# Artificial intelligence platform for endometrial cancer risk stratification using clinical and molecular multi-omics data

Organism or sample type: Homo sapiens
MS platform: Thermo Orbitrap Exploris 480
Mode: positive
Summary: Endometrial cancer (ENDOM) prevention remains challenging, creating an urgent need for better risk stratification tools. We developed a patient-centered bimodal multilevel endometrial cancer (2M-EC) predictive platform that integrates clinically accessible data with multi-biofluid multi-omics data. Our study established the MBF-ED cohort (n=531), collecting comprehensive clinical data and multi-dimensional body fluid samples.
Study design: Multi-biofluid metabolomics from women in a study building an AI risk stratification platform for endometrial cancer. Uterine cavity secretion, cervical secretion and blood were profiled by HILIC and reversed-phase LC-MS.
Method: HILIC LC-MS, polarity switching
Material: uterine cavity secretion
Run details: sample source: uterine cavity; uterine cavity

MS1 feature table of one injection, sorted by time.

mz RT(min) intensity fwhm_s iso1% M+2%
1071.959 9.24 8.7e5 7 - -
1077.080 9.24 8.5e5 5 - -
859.467 9.24 8.3e5 6 114 -
955.297 9.24 8.2e5 6 - -
1071.089 9.24 8.1e5 7 - -
174.124 9.24 8.0e5 9 - -
716.557 9.24 8.0e5 6 - -
953.186 9.24 7.0e5 5 - -
716.808 9.24 6.6e5 6 - -
1074.705 9.24 6.5e5 5 - -
780.155 9.24 6.2e5 4 - -
1073.834 9.24 6.1e5 3 - -
716.307 9.24 5.7e5 5 135 -
1077.329 9.24 5.6e5 6 - -
952.299 9.25 1.9e6 5 202 -
714.976 9.25 1.8e6 3 - -
1071.211 9.25 1.7e6 6 141 -
1074.458 9.25 1.7e6 6 - -
857.870 9.25 1.5e6 6 - -
715.060 9.25 1.2e6 4 - -
954.963 9.25 1.1e6 7 - -
781.698 9.25 1.0e6 6 - -
781.608 9.25 9.5e5 5 - -
1076.954 9.25 9.2e5 4 - -
781.790 9.25 8.4e5 5 - -
781.881 9.25 8.3e5 3 - -
716.391 9.25 7.5e5 4 - -
781.334 9.25 6.7e5 5 - -
957.406 9.25 5.9e5 4 - -
112.087 9.25 5.4e5 60 - -
1076.706 9.26 5.3e5 5 137 -
1076.830 9.27 6.9e5 7 - -
102.055 9.32 1.8e6 91 - -
600.468 9.33 2.9e6 3 34 -
644.494 9.33 2.8e6 3 37 -
556.442 9.33 2.8e6 3 35 -
688.520 9.33 2.3e6 3 37 -
512.415 9.33 2.3e6 3 26 -
732.546 9.33 1.8e6 3 40 -
776.572 9.33 1.5e6 3 45 -
468.389 9.33 1.5e6 3 21 -
311.269 9.33 1.3e6 10 23 -
820.599 9.33 8.6e5 4 50 -
244.014 9.33 5.6e5 49 - -
424.363 9.33 5.6e5 3 - -
451.363 9.33 5.3e5 3 - -
407.337 9.33 5.2e5 3 - -
496.340 9.33 4.7e5 3 - -
260.197 9.37 1.4e6 9 15 -
132.077 9.38 5.9e5 5 - -
287.244 9.39 5.3e5 47 - -
161.128 9.41 2.6e6 13 - -
83.060 9.42 2.0e6 21 - -
72.081 9.42 1.1e6 25 - -
298.187 9.49 1.2e6 13 13 -
288.004 9.49 5.5e5 56 - -
156.077 9.53 1.1e6 52 - -
204.123 9.53 4.7e5 7 - -
279.686 9.54 6.4e5 16 52 -
119.081 9.55 8.9e5 50 - -
175.144 9.57 3.3e6 14 10 -
116.071 9.61 2.7e6 26 - -
72.081 9.66 1.1e6 35 - -
357.249 9.69 4.4e6 14 18 3
644.494 9.72 6.0e5 4 34 -
600.468 9.72 5.5e5 6 34 -
281.049 9.79 5.2e5 25 - -
83.060 9.81 2.1e6 36 - -
188.176 9.82 6.8e5 44 - -
369.250 9.83 1.4e6 10 21 -
104.071 9.84 7.0e5 62 - -
125.071 9.85 8.4e5 74 - -
118.086 9.86 5.1e6 54 - -
310.235 9.86 8.9e5 44 - -
209.173 9.86 5.3e5 46 - -
89.060 9.86 4.7e5 84 - -
208.170 9.90 3.4e6 55 - -
600.468 9.91 1.3e6 4 - -
237.196 9.93 6.7e5 46 - -
614.181 9.96 1.4e6 15 41 -
657.203 9.96 5.1e5 13 45 -
169.134 9.98 2.8e6 57 11 -
132.077 9.98 8.0e5 5 - -
268.104 9.98 6.4e5 6 - -
162.112 9.99 2.0e6 5 - -
644.494 9.99 1.4e6 3 31 -
688.520 9.99 1.3e6 7 43 -
114.066 9.99 1.2e6 84 - -
732.546 9.99 1.2e6 5 41 -
556.442 9.99 1.1e6 4 - -
776.572 9.99 1.0e6 5 45 -
512.415 9.99 1.0e6 7 26 -
820.598 9.99 7.3e5 5 54 -
468.389 9.99 6.6e5 7 - -
204.123 9.99 5.9e5 5 - -
864.624 9.99 5.8e5 5 48 -
601.471 9.99 4.8e5 5 - -
120.081 10.01 5.1e5 36 - -
252.171 10.05 6.6e5 55 - -
74.096 10.10 1.8e6 10 - -
74.096 10.14 2.0e6 3 - -
74.096 10.25 2.5e6 6 - -
74.096 10.32 2.9e6 4 - -
128.953 10.34 5.2e5 37 - -
74.096 10.36 3.3e6 3 - -
74.096 10.42 3.3e6 3 - -
128.954 10.79 6.0e5 26 - -
144.927 10.80 7.0e5 19 - -
130.159 10.88 6.0e5 85 11 -
160.901 10.89 6.2e5 27 - -
84.081 10.94 1.5e6 22 7 -
102.128 10.97 3.1e6 14 - -
83.060 10.98 5.2e5 12 - -
114.066 11.04 6.5e5 8 - -
102.128 11.07 3.3e6 10 - -
114.066 11.16 6.0e5 22 - -
102.128 11.27 3.3e6 4 - -
83.060 11.32 5.0e5 8 - -
114.066 11.61 6.0e5 16 - -
83.061 11.61 5.5e5 12 - -
99.055 11.69 4.8e5 14 - -
83.060 11.73 4.8e5 3 - -
102.128 11.79 4.3e6 26 - -
99.055 11.81 5.1e5 7 - -
102.128 11.88 4.7e6 7 - -
83.060 11.92 5.1e5 6 - -
114.066 11.96 5.2e5 16 - -
